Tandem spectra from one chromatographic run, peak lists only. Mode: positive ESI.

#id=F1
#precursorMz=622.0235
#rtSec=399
Product m/z, Height
269.935, 0.02
287.952, 0.02
289.950, 0.02
290.928, 0.01
291.945, 0.02
329.962, 0.02
331.960, 0.03
333.952, 0.01
351.967, 0.03
373.963, 0.01
393.970, 0.04
395.971, 0.02
413.976, 0.04
415.973, 0.03
455.986, 0.03
457.984, 0.01
475.999, 0.04
477.988, 0.08
540.007, 0.14
541.009, 0.03
558.017, 0.05
622.029, 1.00

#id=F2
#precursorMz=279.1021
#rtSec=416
Product m/z, Height
105.036, 0.13
152.066, 0.34
153.067, 0.06
165.073, 0.34
166.079, 0.15
167.089, 1.00
168.090, 0.15
176.064, 0.13
177.072, 0.57
178.081, 0.87
179.087, 0.24
180.090, 0.03
194.075, 0.23
195.084, 0.88
196.088, 0.09
205.075, 0.24
206.078, 0.05
223.078, 0.29
224.089, 0.08
233.061, 0.03

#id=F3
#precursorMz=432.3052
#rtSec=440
Product m/z, Height
91.055, 0.03
119.082, 0.02
120.082, 0.02
172.115, 0.12
173.120, 0.02
200.111, 0.12
201.117, 0.02
218.120, 0.48
219.124, 0.08
246.115, 0.08
264.125, 0.05
386.308, 1.00
387.311, 0.29
388.313, 0.05
432.309, 0.09

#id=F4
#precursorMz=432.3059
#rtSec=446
Product m/z, Height
172.115, 0.14
200.109, 0.12
218.121, 0.48
219.125, 0.06
246.115, 0.11
264.130, 0.03
386.307, 1.00
387.310, 0.30
388.315, 0.03
432.310, 0.12

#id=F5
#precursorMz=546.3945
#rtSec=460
Product m/z, Height
121.069, 0.23
133.089, 0.08
135.089, 0.03
147.083, 0.15
149.102, 0.05
163.113, 0.09
165.092, 0.18
177.120, 0.07
209.120, 0.13
221.139, 0.03
247.208, 1.00
248.213, 0.20
273.225, 0.04
291.234, 0.59
292.238, 0.19
293.241, 0.03
315.182, 0.03
403.238, 0.05

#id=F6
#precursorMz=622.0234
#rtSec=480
Product m/z, Height
289.945, 0.02
331.953, 0.04
349.177, 0.02
349.965, 0.02
351.961, 0.02
393.970, 0.03
413.982, 0.04
415.979, 0.03
455.985, 0.04
475.991, 0.04
477.990, 0.06
540.009, 0.16
541.006, 0.02
558.018, 0.05
622.029, 1.00

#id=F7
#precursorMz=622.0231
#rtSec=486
Product m/z, Height
247.935, 0.02
267.941, 0.02
289.941, 0.02
331.956, 0.03
351.964, 0.03
393.971, 0.03
413.977, 0.02
415.970, 0.02
455.992, 0.03
457.981, 0.02
475.995, 0.05
477.988, 0.07
540.007, 0.17
558.019, 0.04
622.028, 1.00

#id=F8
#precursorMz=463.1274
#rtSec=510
Product m/z, Height
207.035, 0.27
208.033, 0.08
223.066, 0.33
224.070, 0.07
225.046, 1.00
226.047, 0.18
227.041, 0.15
265.026, 0.05
267.006, 0.11
281.055, 0.33
282.052, 0.11
283.037, 0.12
285.013, 0.11
299.065, 0.85
300.066, 0.28
301.059, 0.10
355.068, 0.06

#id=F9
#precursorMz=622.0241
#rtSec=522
Product m/z, Height
289.961, 0.02
331.960, 0.02
351.963, 0.02
393.972, 0.03
413.980, 0.03
415.977, 0.03
455.983, 0.02
476.000, 0.03
477.991, 0.11
540.008, 0.15
558.014, 0.04
622.029, 1.00

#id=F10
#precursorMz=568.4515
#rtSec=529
Product m/z, Height
102.094, 0.06
311.298, 0.37
312.301, 0.05
328.319, 0.04
368.354, 1.00
369.357, 0.21
370.362, 0.05
394.368, 0.06
395.368, 0.03
568.457, 0.09

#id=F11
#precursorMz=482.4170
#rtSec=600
Product m/z, Height
98.061, 0.06
138.134, 0.12
156.069, 0.08
184.136, 0.22
212.129, 0.09
230.142, 0.09
436.414, 1.00
437.418, 0.33
438.420, 0.08
482.419, 0.36

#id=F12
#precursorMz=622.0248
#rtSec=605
Product m/z, Height
331.956, 0.03
351.960, 0.03
373.964, 0.03
393.972, 0.07
413.976, 0.05
415.977, 0.04
455.989, 0.06
475.991, 0.06
477.993, 0.06
540.006, 0.21
541.014, 0.04
558.012, 0.06
619.101, 0.09
620.100, 0.06
622.028, 1.00

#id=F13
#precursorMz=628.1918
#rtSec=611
Product m/z, Height
207.035, 0.08
223.065, 0.36
224.066, 0.08
225.046, 0.27
226.046, 0.05
267.001, 0.17
268.002, 0.04
281.053, 0.21
282.054, 0.06
285.011, 0.36
286.013, 0.08
299.062, 0.46
300.064, 0.11
301.060, 0.07
341.019, 0.11
342.020, 0.04
355.070, 1.00
356.071, 0.32
357.069, 0.16
359.029, 0.22
360.032, 0.07
371.103, 0.07

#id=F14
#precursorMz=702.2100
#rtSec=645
Product m/z, Height
149.048, 0.07
207.035, 0.08
223.066, 0.37
224.067, 0.06
225.046, 0.23
267.002, 0.16
281.054, 0.23
282.053, 0.06
285.012, 0.31
286.013, 0.07
299.064, 0.46
300.066, 0.12
301.061, 0.06
341.020, 0.21
342.019, 0.06
355.072, 1.00
356.072, 0.30
357.069, 0.14
359.030, 0.35
360.031, 0.11
371.103, 0.08
429.089, 0.11

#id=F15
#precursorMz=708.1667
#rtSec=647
Product m/z, Height
223.067, 0.38
224.067, 0.23
225.056, 0.32
227.044, 0.20
281.052, 0.18
283.050, 0.26
285.013, 0.32
286.013, 0.23
287.012, 0.33
299.065, 0.40
300.067, 0.40
301.062, 0.59
343.017, 0.24
355.071, 0.54
356.072, 0.79
357.070, 1.00
358.070, 0.61
359.050, 0.28
360.034, 0.33
361.028, 0.41
362.026, 0.26
708.172, 0.95

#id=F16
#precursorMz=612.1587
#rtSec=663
Product m/z, Height
207.035, 0.13
208.035, 0.04
223.065, 0.58
224.066, 0.15
225.046, 0.52
226.046, 0.10
227.035, 0.03
266.999, 0.09
267.998, 0.04
281.054, 0.41
282.055, 0.13
283.044, 0.04
285.011, 0.14
286.009, 0.05
297.083, 0.07
299.063, 1.00
300.064, 0.22
301.060, 0.11
355.070, 0.72
356.071, 0.17
357.068, 0.09

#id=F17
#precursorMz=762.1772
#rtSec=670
Product m/z, Height
147.068, 0.23
149.048, 0.32
167.057, 0.24
223.065, 0.57
225.047, 0.34
239.098, 0.26
281.054, 0.37
285.011, 0.21
299.063, 0.73
355.070, 0.65
356.071, 0.21
359.029, 0.23
400.985, 0.97
401.986, 0.35
402.982, 0.22
415.036, 0.46
418.995, 1.00
419.996, 0.31
475.003, 0.44
476.004, 0.23
489.053, 0.45
490.057, 0.21

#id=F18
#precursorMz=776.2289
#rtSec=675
Product m/z, Height
223.066, 0.20
224.066, 0.05
225.046, 0.12
267.001, 0.08
281.053, 0.18
285.011, 0.20
286.011, 0.05
297.084, 0.05
299.062, 0.40
300.065, 0.09
301.060, 0.05
341.019, 0.16
342.019, 0.05
355.070, 1.00
356.071, 0.30
357.068, 0.15
359.030, 0.30
360.031, 0.09
371.101, 0.13
372.100, 0.05
429.088, 0.13
430.087, 0.05

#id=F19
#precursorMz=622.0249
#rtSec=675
Product m/z, Height
331.954, 0.07
351.950, 0.04
393.973, 0.08
475.994, 0.06
477.989, 0.09
540.005, 0.16
558.019, 0.07
622.029, 1.00

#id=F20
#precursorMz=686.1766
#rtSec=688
Product m/z, Height
207.036, 0.11
223.067, 0.59
224.067, 0.15
225.047, 0.44
226.047, 0.09
267.001, 0.11
281.055, 0.41
282.054, 0.13
283.047, 0.06
285.012, 0.24
286.013, 0.07
297.086, 0.08
299.064, 0.94
300.066, 0.24
301.062, 0.11
341.020, 0.07
355.072, 1.00
356.073, 0.38
357.071, 0.17
359.031, 0.18
360.031, 0.06
429.090, 0.13

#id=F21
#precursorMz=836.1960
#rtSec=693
Product m/z, Height
147.068, 0.18
149.047, 0.24
167.057, 0.19
221.086, 0.19
223.068, 0.29
225.047, 0.29
239.098, 0.23
281.055, 0.28
285.011, 0.23
299.063, 0.67
341.019, 0.18
355.071, 1.00
356.071, 0.28
357.069, 0.20
359.031, 0.39
400.986, 0.52
415.038, 0.33
418.996, 0.54
475.003, 0.85
476.004, 0.33
477.004, 0.21
489.055, 0.30

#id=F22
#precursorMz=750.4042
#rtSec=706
Product m/z, Height
166.099, 0.03
331.143, 0.02
653.313, 0.02
693.352, 0.07
694.350, 0.04
695.359, 0.03
709.384, 1.00
710.386, 0.43
711.384, 0.40
712.385, 0.14

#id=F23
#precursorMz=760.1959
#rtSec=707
Product m/z, Height
207.034, 0.12
223.066, 0.49
224.066, 0.10
225.046, 0.34
226.045, 0.06
267.001, 0.16
281.054, 0.32
282.053, 0.08
285.011, 0.26
286.013, 0.06
297.083, 0.07
299.063, 0.71
300.064, 0.17
301.061, 0.10
341.019, 0.11
355.070, 1.00
356.071, 0.32
357.068, 0.14
359.030, 0.21
371.103, 0.10
373.088, 0.05
429.087, 0.12

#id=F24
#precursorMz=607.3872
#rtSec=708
Product m/z, Height
306.126, 0.08
362.189, 0.12
363.189, 0.07
418.251, 0.27
419.253, 0.28
420.253, 0.05
474.311, 0.44
475.316, 1.00
476.319, 0.17
530.380, 0.24
531.380, 0.41
532.380, 0.10
587.444, 0.13

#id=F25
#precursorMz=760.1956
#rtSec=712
Product m/z, Height
207.034, 0.09
223.064, 0.51
224.065, 0.09
225.045, 0.30
226.045, 0.06
266.999, 0.13
281.052, 0.29
282.050, 0.08
285.010, 0.28
286.010, 0.06
297.082, 0.06
299.062, 0.60
300.063, 0.15
301.060, 0.08
341.016, 0.07
355.069, 1.00
356.070, 0.34
357.066, 0.17
359.029, 0.13
360.030, 0.05
371.101, 0.11
429.085, 0.09

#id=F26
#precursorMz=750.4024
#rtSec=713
Product m/z, Height
387.207, 0.02
653.319, 0.02
693.348, 0.08
694.354, 0.04
695.354, 0.05
709.381, 1.00
710.381, 0.46
711.378, 0.48
712.379, 0.16
713.380, 0.03

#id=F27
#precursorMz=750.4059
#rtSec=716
Product m/z, Height
653.323, 0.03
693.353, 0.04
694.360, 0.02
695.353, 0.04
709.383, 1.00
710.385, 0.42
711.385, 0.50
712.383, 0.14

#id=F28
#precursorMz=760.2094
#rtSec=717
Product m/z, Height
149.048, 0.19
167.057, 0.15
221.087, 0.21
223.067, 0.13
225.045, 0.33
239.096, 0.37
281.053, 0.51
282.055, 0.15
285.012, 0.15
299.063, 1.00
300.065, 0.36
301.062, 0.15
341.019, 0.31
344.976, 0.12
355.070, 0.43
356.073, 0.21
359.029, 0.52
360.031, 0.16
361.027, 0.12
415.037, 0.36
416.036, 0.15
429.091, 0.14

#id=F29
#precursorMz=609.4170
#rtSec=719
Product m/z, Height
369.208, 0.04
441.224, 0.03
479.268, 0.01
609.416, 1.00

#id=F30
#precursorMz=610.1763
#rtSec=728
Product m/z, Height
147.069, 0.09
149.050, 0.11
167.059, 0.11
221.086, 0.23
222.088, 0.07
225.043, 0.07
239.097, 0.51
240.096, 0.10
267.002, 0.22
281.053, 0.21
285.011, 0.48
286.013, 0.14
299.063, 0.48
300.062, 0.09
301.060, 0.11
344.978, 0.08
355.069, 1.00
356.069, 0.32
357.070, 0.14
400.985, 0.16
415.034, 0.10
418.996, 0.15

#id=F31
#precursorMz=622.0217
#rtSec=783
Product m/z, Height
331.962, 0.04
393.970, 0.04
455.987, 0.04
475.993, 0.05
477.992, 0.06
540.004, 0.19
558.014, 0.05
622.029, 1.00

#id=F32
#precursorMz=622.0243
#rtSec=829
Product m/z, Height
245.936, 0.01
247.935, 0.01
267.943, 0.01
269.940, 0.01
274.933, 0.01
287.950, 0.02
289.948, 0.02
290.928, 0.01
291.938, 0.01
331.955, 0.03
349.963, 0.01
351.964, 0.02
393.969, 0.04
413.977, 0.03
415.972, 0.02
455.986, 0.04
475.992, 0.04
477.986, 0.06
540.006, 0.15
541.006, 0.02
558.016, 0.06
622.029, 1.00

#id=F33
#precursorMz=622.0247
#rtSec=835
Product m/z, Height
247.932, 0.01
267.942, 0.02
269.939, 0.02
287.949, 0.02
289.947, 0.03
290.926, 0.01
292.923, 0.01
329.962, 0.01
331.956, 0.03
349.966, 0.01
351.963, 0.02
393.971, 0.05
413.976, 0.03
415.970, 0.02
455.986, 0.03
457.982, 0.02
475.994, 0.04
477.986, 0.07
540.006, 0.15
541.010, 0.02
558.014, 0.05
622.029, 1.00

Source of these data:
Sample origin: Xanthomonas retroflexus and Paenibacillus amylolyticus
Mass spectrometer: microTOF LC
Preparation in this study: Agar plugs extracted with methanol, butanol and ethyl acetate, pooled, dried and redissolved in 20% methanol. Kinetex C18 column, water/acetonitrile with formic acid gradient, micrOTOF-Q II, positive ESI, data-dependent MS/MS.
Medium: 50% tryptic soy agar
Time: 24 h
Treatment: co-culture interaction zone
Extract: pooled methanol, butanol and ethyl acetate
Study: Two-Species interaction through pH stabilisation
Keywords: Metabolomics, Bacteria
